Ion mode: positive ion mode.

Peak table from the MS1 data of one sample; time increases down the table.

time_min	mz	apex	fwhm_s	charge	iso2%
10.63	124.965	9.1e0	22	-	-
10.63	183.940	7.1e0	9	-	-
10.63	121.968	5.1e0	7	-	-
10.65	241.899	2.0e1	10	-	-
10.65	100.968	2.0e1	8	-	-
10.65	112.971	1.4e1	7	-	-
10.65	144.976	8.1e0	17	-	-
10.66	109.976	1.3e1	11	-	-
10.66	113.023	1.2e1	15	-	-
10.68	391.311	1.2e1	16	-	-
10.68	119.966	8.1e0	5	-	-
10.71	181.940	1.6e1	18	-	-
10.73	111.527	2.0e1	5	-	-
10.73	313.924	1.1e1	10	-	-
10.75	135.981	2.0e1	52	-	-
10.75	184.935	1.7e1	10	-	-
10.75	130.975	9.6e0	20	-	-
10.78	108.970	1.1e1	6	-	-
10.78	153.134	8.1e0	9	-	-
10.78	441.823	3.0e0	8	-	-
10.80	153.972	1.0e1	5	-	-
10.82	128.042	1.2e1	7	-	-
10.83	101.081	1.2e1	19	-	-
10.83	106.912	8.1e0	12	-	-
10.85	102.514	1.7e1	24	-	-
10.85	108.911	4.1e0	7	-	-
10.87	281.069	1.2e1	12	-	-
10.87	189.942	1.2e1	4	-	-
10.87	119.966	1.1e1	11	-	-
10.87	183.976	8.1e0	8	-	-
10.87	101.103	6.6e0	8	-	-
10.88	125.973	1.8e1	18	-	-
10.88	116.971	1.5e1	10	-	-
10.88	128.963	1.2e1	14	-	-
10.88	124.969	1.1e1	11	-	-
10.90	297.107	1.7e1	24	-	-
10.90	149.030	8.1e0	6	-	-
10.90	201.985	4.1e0	11	-	-
10.92	241.902	2.0e1	10	-	-
10.92	102.957	4.1e0	9	-	-
10.95	187.939	2.0e1	7	-	-
11.02	313.923	9.1e0	7	-	-
11.02	100.274	6.1e0	3	-	-
11.02	294.883	6.1e0	8	-	-
11.02	109.518	5.1e0	12	-	-
11.04	108.521	1.2e1	6	-	-
11.04	176.964	5.1e0	8	-	-
11.04	170.106	4.1e0	11	-	-
11.05	126.974	8.1e0	6	-	-
11.07	291.904	1.4e1	8	-	-
11.07	130.970	6.1e0	9	-	-
11.07	146.970	5.9e0	15	-	-
11.07	108.915	5.1e0	10	-	-
11.09	181.936	1.7e1	8	-	-
11.09	114.973	1.3e1	11	-	-
11.09	250.873	8.1e0	14	-	-
11.09	265.909	6.1e0	7	-	-
11.09	111.978	6.0e0	12	-	-
11.10	128.960	1.3e1	6	-	-
11.10	224.005	9.1e0	9	-	-
11.10	215.901	5.1e0	9	-	-
11.10	103.972	5.1e0	11	-	-
11.12	300.881	5.1e0	8	-	-
11.12	155.018	3.4e0	13	-	-
11.14	111.527	1.2e1	7	-	-
11.14	112.523	9.1e0	5	-	-
11.14	146.964	5.9e0	7	-	-
11.16	149.945	1.4e1	14	-	-
11.16	284.930	1.4e1	8	-	-
11.16	102.017	6.4e0	8	-	-
11.17	140.960	1.9e1	12	-	-
11.17	101.077	1.4e1	16	-	-
11.17	119.968	1.2e1	12	-	-
11.17	108.968	8.1e0	22	-	-
11.19	179.082	6.1e0	13	-	-
11.19	211.446	6.1e0	5	-	-
11.21	102.092	6.1e0	18	-	-
11.22	283.871	7.1e0	9	-	-
11.24	109.978	1.1e1	17	-	-
11.26	306.906	1.0e1	10	-	-
11.26	128.040	7.1e0	27	-	-
11.26	171.150	6.1e0	6	-	-
11.26	133.943	6.1e0	11	-	-
11.27	109.521	6.1e0	14	-	-
11.27	211.437	5.1e0	13	-	-
11.31	102.514	1.6e1	24	-	-
11.31	250.882	1.2e1	6	-	-
11.31	108.973	1.0e1	8	-	-
11.31	108.525	8.1e0	7	-	-
11.31	153.137	8.1e0	10	-	-
11.31	149.030	7.1e0	11	-	-
11.31	133.943	6.1e0	11	-	-
11.33	184.939	1.6e1	22	-	-
11.33	149.038	1.2e1	8	-	-
11.33	135.975	1.2e1	9	-	-
11.33	155.975	7.1e0	4	-	-
11.36	149.945	1.5e1	9	-	-
11.38	108.521	1.1e1	7	-	-
11.38	112.968	8.1e0	8	-	-
11.38	101.129	5.1e0	8	-	-
11.43	143.002	1.6e1	8	-	-
11.43	244.905	1.1e1	8	-	-
11.43	113.025	1.0e1	4	-	-
11.43	284.934	8.1e0	6	-	-
11.44	183.933	1.2e1	5	-	-
11.44	128.956	9.1e0	12	-	-
11.44	189.939	9.1e0	8	-	-
11.44	258.903	7.1e0	9	-	-
11.44	179.082	6.1e0	7	-	-
11.46	159.981	7.1e0	8	-	-
11.46	161.977	6.1e0	9	-	-
11.48	185.935	1.6e1	23	-	-
11.48	109.975	1.0e1	8	-	-
11.50	186.935	1.0e1	7	-	-
11.50	130.970	8.1e0	8	-	-
11.50	111.978	6.1e0	14	-	-
11.51	135.980	1.5e1	16	-	-
11.53	112.963	1.7e1	8	-	-
11.55	135.978	1.5e1	16	-	-
11.55	181.936	1.0e1	9	-	-
11.55	149.033	8.1e0	3	-	-
11.55	108.920	5.1e0	6	-	-
11.56	184.939	1.7e1	14	-	-
11.56	119.969	1.5e1	10	-	-
11.56	106.527	6.1e0	10	-	-
11.58	245.899	1.7e1	18	-	-
11.58	124.968	1.5e1	12	-	-
11.58	281.071	9.7e0	9	-	-
11.58	158.006	7.1e0	7	-	-
11.58	109.523	5.1e0	8	-	-
11.60	157.000	9.1e0	10	-	-
11.61	241.899	2.0e1	9	-	-
11.61	128.044	1.4e1	6	-	-
11.61	250.887	1.2e1	8	-	-
11.63	297.102	1.5e1	8	-	-
11.63	313.925	1.1e1	9	-	-
11.63	110.025	3.0e0	11	-	-
11.65	147.944	1.4e1	6	-	-
11.65	153.138	8.1e0	12	-	-
11.67	185.940	1.3e1	10	-	-
11.68	183.936	1.0e1	9	-	-
11.68	106.914	6.1e0	9	-	-
11.70	100.965	1.6e1	8	-	-
11.70	103.968	1.1e1	17	-	-
11.72	109.976	1.2e1	10	-	-
11.72	112.525	1.0e1	5	-	-
11.72	102.018	6.6e0	9	-	-
11.72	149.997	4.1e0	10	-	-
11.73	250.875	1.5e1	9	-	-
11.73	157.003	1.2e1	11	-	-
11.73	109.520	9.1e0	19	-	-
11.73	128.968	7.1e0	6	-	-
11.73	130.977	5.1e0	8	-	-
11.73	108.912	5.1e0	7	-	-
11.75	108.521	1.0e1	7	-	-
11.77	153.969	1.1e1	10	-	-
11.77	223.999	8.1e0	12	-	-
11.82	112.967	1.2e1	11	-	-
11.82	116.976	8.8e0	8	-	-
11.82	100.178	5.1e0	11	-	-
11.84	184.934	1.1e1	13	-	-
11.84	101.099	8.3e0	10	-	-
11.85	119.965	1.7e1	11	-	-
11.85	147.948	1.6e1	10	-	-
11.85	144.976	9.9e0	10	-	-
11.89	245.896	1.9e1	19	-	-
11.89	171.157	7.1e0	6	-	-
11.90	185.939	1.5e1	12	-	-
11.90	125.976	1.3e1	9	-	-
11.90	153.970	1.3e1	3	-	-
11.90	135.936	5.1e0	6	-	-
11.92	660.526	8.1e0	7	-	-
11.92	111.523	8.1e0	4	-	-
11.92	128.968	8.1e0	6	-	-
11.95	181.937	1.3e1	17	-	-
11.95	189.941	7.1e0	5	-	-
11.97	242.896	4.1e0	6	-	-
11.99	141.996	1.4e1	11	-	-
11.99	186.936	1.3e1	17	-	-
12.01	224.002	1.1e1	12	-	-
12.01	313.924	9.1e0	12	-	-
12.01	100.440	5.1e0	9	-	-
12.02	108.521	1.1e1	9	-	-
12.02	244.895	5.7e0	7	-	-
12.04	135.982	1.9e1	34	-	-
12.04	454.412	8.1e0	5	-	-
12.04	247.901	6.1e0	6	-	-
12.06	135.977	1.3e1	8	-	-
12.06	102.517	1.0e1	5	-	-
12.06	147.967	7.4e0	12	-	-
12.06	128.042	6.1e0	6	-	-
12.06	108.918	4.1e0	7	-	-
12.07	142.998	2.1e1	21	-	-
12.07	101.077	1.9e1	49	-	-
12.07	245.900	1.8e1	18	-	-
12.07	297.103	1.3e1	6	-	-
12.07	119.968	9.6e0	9	-	-
12.07	171.156	6.1e0	8	-	-
12.09	184.939	1.3e1	26	-	-
12.09	153.968	1.1e1	7	-	-
12.09	172.996	9.1e0	6	-	-
12.09	116.974	8.1e0	7	-	-
12.09	121.965	4.1e0	5	-	-
12.09	146.967	4.1e0	8	-	-
12.11	112.525	1.3e1	4	-	-
12.11	147.941	1.0e1	10	-	-
12.11	445.340	5.1e0	7	-	-
12.12	291.905	1.3e1	11	-	-
12.12	410.372	1.3e1	7	-	-
12.12	181.932	9.1e0	7	-	-
12.14	124.971	9.6e0	19	-	-
12.14	118.973	7.9e0	12	-	-
12.14	368.333	3.0e0	7	-	-
12.16	187.934	1.9e1	8	-	-
12.16	149.035	8.1e0	13	-	-
12.18	252.874	1.2e1	11	-	-
12.18	109.978	9.5e0	16	-	-
12.21	153.972	9.1e0	6	-	-
12.21	100.176	3.0e0	7	-	-
12.23	293.898	1.5e1	13	-	-
12.23	103.972	1.2e1	12	-	-
12.23	149.945	1.2e1	8	-	-
12.23	181.939	1.1e1	9	-	-
12.24	156.998	1.0e1	9	-	-
12.24	236.188	6.1e0	4	-	-
12.24	100.632	3.0e0	7	-	-
12.26	112.973	1.0e1	5	-	-
12.26	179.000	5.1e0	8	-	-
12.28	250.883	1.2e1	12	-	-
12.28	153.969	1.0e1	9	-	-
12.29	174.968	7.5e0	19	-	-
12.29	396.355	7.1e0	9	-	-
12.29	100.481	5.1e0	12	-	-
12.31	102.516	1.2e1	7	-	-
12.33	281.067	8.1e0	6	-	-
12.35	108.970	7.8e0	19	-	-
12.38	137.973	2.0e1	22	-	-
12.38	108.524	1.3e1	6	-	-
12.38	124.967	7.8e0	8	-	-
12.38	100.278	4.1e0	11	-	-
12.40	116.980	8.5e0	6	-	-
12.43	137.976	1.6e1	6	-	-
12.43	153.134	6.6e0	8	-	-
12.45	187.934	2.0e1	4	-	-
12.46	291.908	1.2e1	8	-	-
12.46	171.156	6.2e0	12	-	-
12.46	281.257	4.1e0	11	-	-
12.48	284.927	7.1e0	7	-	-
12.50	119.966	1.0e1	6	-	-
12.50	112.969	1.0e1	12	-	-
12.50	144.972	8.1e0	5	-	-
12.50	179.001	6.1e0	8	-	-
12.52	100.963	1.8e1	7	-	-
12.53	158.972	2.0e1	39	-	-
12.53	241.898	1.6e1	10	-	-
12.53	224.007	1.2e1	11	-	-
12.53	109.976	8.1e0	17	-	-
12.53	130.974	5.1e0	6	-	-
12.53	146.966	5.1e0	17	-	-
12.53	106.914	5.1e0	14	-	-
12.57	267.910	1.2e1	10	-	-
12.58	391.310	1.4e1	14	-	-
12.60	112.526	1.2e1	12	-	-
12.60	293.901	1.1e1	5	-	-
12.62	154.977	1.5e1	11	-	-
12.63	135.983	1.7e1	9	-	-
12.63	252.873	9.8e0	10	-	-
12.63	181.944	8.1e0	6	-	-
12.63	146.971	5.1e0	16	-	-
12.63	424.395	4.1e0	9	-	-
12.65	220.005	1.3e1	7	-	-
12.65	126.969	4.1e0	9	-	-
12.67	125.979	9.4e0	12	-	-
12.69	281.075	1.4e1	5	-	-
12.69	103.972	1.0e1	8	-	-
12.69	145.000	7.2e0	15	-	-
12.69	101.218	5.7e0	9	-	-
12.69	189.941	5.1e0	8	-	-
12.70	241.895	1.4e1	11	-	-
12.70	119.964	1.1e1	21	-	-
12.70	114.964	1.1e1	14	-	-
12.70	128.039	9.1e0	7	-	-
12.70	153.141	7.1e0	7	-	-
12.70	556.466	6.1e0	8	-	-
12.72	153.135	8.1e0	7	-	-
12.72	100.055	5.2e0	10	-	-
12.72	363.832	5.1e0	9	-	-
12.74	153.973	1.2e1	16	-	-
12.74	100.892	2.3e0	6	-	-
12.75	185.933	1.1e1	16	-	-
12.77	102.014	6.1e0	6	-	-
12.77	124.970	6.1e0	7	-	-
12.79	291.913	1.2e1	9	-	-
12.81	118.969	8.5e0	8	-	-
12.82	250.882	1.5e1	8	-	-
12.84	245.900	1.8e1	15	-	-
12.84	184.937	1.4e1	9	-	-
12.84	102.097	6.1e0	10	-	-
12.86	101.074	1.7e1	5	-	-
12.86	177.069	4.1e0	10	-	-
12.87	137.973	1.8e1	34	-	-
12.87	109.524	5.9e0	9	-	-
12.87	146.964	5.1e0	14	-	-
12.89	106.911	9.1e0	6	-	-
12.89	102.970	7.1e0	8	-	-
12.89	186.006	6.1e0	8	-	-
12.91	392.310	8.1e0	9	-	-
12.94	109.975	6.1e0	7	-	-
12.96	149.034	1.5e1	9	-	-
12.96	156.998	8.1e0	8	-	-
12.96	171.160	6.1e0	12	-	-
12.96	121.969	6.1e0	12	-	-
12.98	297.095	1.2e1	9	-	-
12.98	244.900	1.0e1	13	-	-
12.98	440.385	6.1e0	7	-	-
12.98	186.932	3.8e0	11	-	-
13.01	313.924	1.3e1	9	-	-
13.01	179.085	9.1e0	15	-	-
13.01	306.908	7.1e0	12	-	-
13.03	114.971	1.8e1	5	-	-
13.03	252.873	1.0e1	7	-	-
13.04	149.942	1.6e1	9	-	-
13.04	228.247	1.4e1	9	-	-
13.04	153.139	1.0e1	9	-	-
13.04	179.079	9.1e0	8	-	-
13.04	112.970	8.1e0	9	-	-
13.04	658.556	7.1e0	7	-	-
13.06	225.007	3.0e0	6	-	-
13.08	108.915	6.1e0	12	-	-
13.11	135.980	1.7e1	17	-	-
13.11	391.317	1.1e1	8	-	-
13.11	634.494	9.2e0	6	-	-
13.13	144.970	7.1e0	6	-	-
13.15	149.029	1.3e1	7	-	-
13.15	174.975	1.0e1	9	-	-
13.16	128.036	7.1e0	15	-	-
13.16	314.930	4.1e0	6	-	-
13.20	252.876	1.8e1	8	-	-
13.20	140.960	1.2e1	10	-	-
13.20	149.948	1.0e1	10	-	-
13.21	154.979	1.2e1	11	-	-
13.21	102.099	7.1e0	13	-	-
13.25	128.042	1.2e1	11	-	-
13.25	144.979	1.2e1	8	-	-
13.25	183.973	1.1e1	7	-	-
13.25	124.971	8.1e0	9	-	-
13.25	102.134	6.7e0	10	-	-
13.26	141.992	2.0e1	8	-	-
13.26	224.004	1.8e1	21	-	-
13.28	159.984	4.1e0	10	-	-
13.30	716.609	7.1e0	8	-	-
13.32	256.929	6.1e0	7	-	-
13.33	184.942	9.1e0	12	-	-
13.33	101.127	2.7e0	9	-	-
13.37	281.065	7.1e0	7	-	-
13.38	293.903	1.1e1	13	-	-
13.38	291.913	1.1e1	6	-	-
13.38	113.020	5.1e0	12	-	-
13.40	614.511	1.3e1	6	-	-
13.40	658.548	1.3e1	8	-	-
13.40	179.084	7.1e0	7	-	-
13.42	282.295	1.5e1	13	-	-
13.42	283.285	1.2e1	6	-	-
13.42	158.973	1.2e1	7	-	-
13.42	125.977	7.1e0	32	-	-
13.43	297.103	1.2e1	12	-	-
13.43	391.303	1.1e1	5	-	-
13.43	114.966	1.0e1	14	-	-
13.43	244.896	8.7e0	19	-	-
13.43	153.969	8.1e0	8	-	-
13.45	119.967	1.1e1	14	-	-
13.45	153.136	9.1e0	8	-	-
13.47	183.976	1.4e1	6	-	-
13.47	188.986	5.1e0	9	-	-
13.47	487.303	3.0e0	4	-	-
13.49	291.908	1.7e1	10	-	-
13.49	112.523	1.4e1	9	-	-
13.49	313.926	1.1e1	9	-	-
13.49	108.913	6.1e0	9	-	-
13.49	109.522	6.1e0	7	-	-
13.50	111.125	1.2e1	11	-	-
13.52	570.484	1.3e1	6	-	-
13.52	149.036	1.2e1	3	-	-
13.52	161.983	8.1e0	5	-	-
13.54	241.899	1.4e1	8	-	-
13.54	440.374	6.1e0	15	-	-
13.55	102.093	6.1e0	7	-	-
13.57	147.947	2.0e1	8	-	-
13.57	153.967	9.1e0	6	-	-
13.57	279.180	5.1e0	7	-	-
13.57	100.075	4.1e0	9	-	-
13.59	143.001	2.1e1	22	-	-
13.59	103.970	9.1e0	10	-	-
13.59	118.970	8.1e0	8	-	-
13.60	102.104	7.3e0	19	-	-
13.60	128.041	5.1e0	6	-	-
13.62	791.623	1.0e1	4	-	-
13.62	124.970	8.4e0	15	-	-
13.64	245.900	1.9e1	13	-	-
13.64	100.194	5.1e0	5	-	-
